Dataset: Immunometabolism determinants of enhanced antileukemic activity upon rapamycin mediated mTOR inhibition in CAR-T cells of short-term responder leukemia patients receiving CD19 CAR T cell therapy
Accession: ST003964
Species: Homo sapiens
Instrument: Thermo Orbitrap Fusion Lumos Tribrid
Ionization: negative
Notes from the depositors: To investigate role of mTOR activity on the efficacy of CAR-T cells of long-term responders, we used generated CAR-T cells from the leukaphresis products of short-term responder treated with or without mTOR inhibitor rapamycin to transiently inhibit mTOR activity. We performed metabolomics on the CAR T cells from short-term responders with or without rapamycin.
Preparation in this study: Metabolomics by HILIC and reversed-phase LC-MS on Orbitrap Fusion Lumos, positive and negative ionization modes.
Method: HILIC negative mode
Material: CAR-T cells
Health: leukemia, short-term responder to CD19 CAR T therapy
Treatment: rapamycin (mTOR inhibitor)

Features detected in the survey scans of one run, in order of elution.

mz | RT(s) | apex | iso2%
116.9339 | 342 | 8.7e4 | -
122.0785 | 342 | 6.0e4 | -
728.5610 | 342 | 7.6e4 | -
122.0890 | 343 | 9.2e4 | -
200.0023 | 344 | 1.2e5 | -
112.9885 | 345 | 9.6e4 | -
135.0382 | 345 | 8.3e4 | -
122.0892 | 345 | 7.8e4 | -
287.9698 | 345 | 5.8e4 | -
790.5412 | 346 | 1.9e5 | -
122.9801 | 347 | 6.0e4 | -
122.9791 | 348 | 7.7e4 | -
788.5252 | 348 | 5.5e4 | -
112.9897 | 349 | 1.1e5 | -
122.9799 | 349 | 6.8e4 | -
158.9467 | 349 | 4.4e4 | -
140.9863 | 351 | 3.4e5 | -
790.5615 | 353 | 8.9e4 | -
115.0401 | 353 | 3.2e5 | -
228.0095 | 353 | 4.1e4 | -
144.0302 | 354 | 1.9e5 | -
794.5747 | 354 | 1.8e5 | -
764.5250 | 354 | 1.6e5 | -
778.5979 | 354 | 6.1e4 | -
150.0019 | 355 | 4.2e4 | -
122.9804 | 357 | 5.3e4 | -
158.9466 | 357 | 4.3e4 | -
700.5299 | 358 | 2.9e5 | 18
72.0091 | 360 | 9.3e4 | -
123.0199 | 360 | 7.9e4 | -
288.9764 | 360 | 4.5e4 | -
247.8429 | 360 | 4.1e4 | -
762.5090 | 360 | 8.2e4 | -
778.5610 | 360 | 7.3e4 | -
666.4516 | 360 | 7.2e4 | -
298.0471 | 360 | 5.1e4 | -
227.0150 | 360 | 4.6e4 | -
226.0124 | 361 | 9.7e4 | -
253.0314 | 361 | 5.5e4 | -
698.5146 | 361 | 4.3e4 | -
248.0802 | 361 | 4.3e4 | -
165.0768 | 364 | 1.1e5 | -
114.9206 | 364 | 4.9e4 | -
739.5126 | 366 | 5.5e4 | -
112.9894 | 366 | 1.3e5 | -
158.9466 | 366 | 5.2e4 | -
112.9901 | 367 | 1.0e5 | -
122.9810 | 367 | 5.0e4 | -
738.5094 | 367 | 1.1e5 | -
152.0023 | 367 | 5.4e4 | -
205.0288 | 367 | 5.3e4 | -
262.0867 | 368 | 1.5e5 | -
235.0758 | 368 | 1.3e5 | -
112.9931 | 369 | 4.1e4 | -
116.9339 | 369 | 9.5e4 | -
768.5533 | 370 | 2.7e5 | 28
179.9973 | 370 | 1.7e5 | -
270.2156 | 370 | 4.2e4 | -
128.0353 | 371 | 2.3e5 | -
764.5467 | 371 | 8.5e4 | -
222.0772 | 371 | 4.2e4 | -
115.0401 | 373 | 3.3e5 | -
126.0560 | 375 | 4.5e4 | -
112.9809 | 376 | 6.0e4 | -
182.9550 | 376 | 9.7e4 | -
114.9204 | 377 | 4.7e4 | -
173.0042 | 379 | 4.4e4 | -
255.9681 | 380 | 1.0e5 | -
369.9974 | 380 | 6.0e4 | -
722.5359 | 380 | 5.7e4 | -
238.9129 | 380 | 5.4e4 | -
288.0095 | 381 | 1.0e5 | -
742.5405 | 381 | 3.4e5 | -
219.0874 | 381 | 1.1e5 | -
116.9304 | 381 | 6.8e4 | -
328.1683 | 382 | 4.2e4 | -
112.9901 | 382 | 9.5e4 | -
136.9670 | 382 | 5.2e4 | -
158.9466 | 382 | 4.5e4 | -
198.9543 | 383 | 5.8e4 | -
112.9896 | 384 | 1.1e5 | -
116.9339 | 384 | 1.1e5 | -
169.0118 | 386 | 6.3e4 | -
139.0149 | 388 | 7.3e4 | -
112.9812 | 388 | 5.8e4 | -
740.5246 | 389 | 6.8e4 | -
299.1865 | 389 | 4.6e4 | -
341.1794 | 389 | 4.5e4 | -
114.9205 | 389 | 4.2e4 | -
327.1910 | 390 | 4.5e4 | -
96.0091 | 392 | 4.6e4 | -
158.9467 | 392 | 4.3e4 | -
288.0096 | 393 | 7.4e4 | -
133.0506 | 393 | 6.4e4 | -
125.0356 | 393 | 5.1e4 | -
341.1962 | 393 | 4.6e4 | -
207.0121 | 393 | 4.3e4 | -
103.0401 | 393 | 2.2e5 | -
134.8947 | 393 | 1.2e5 | -
379.2522 | 393 | 9.4e4 | -
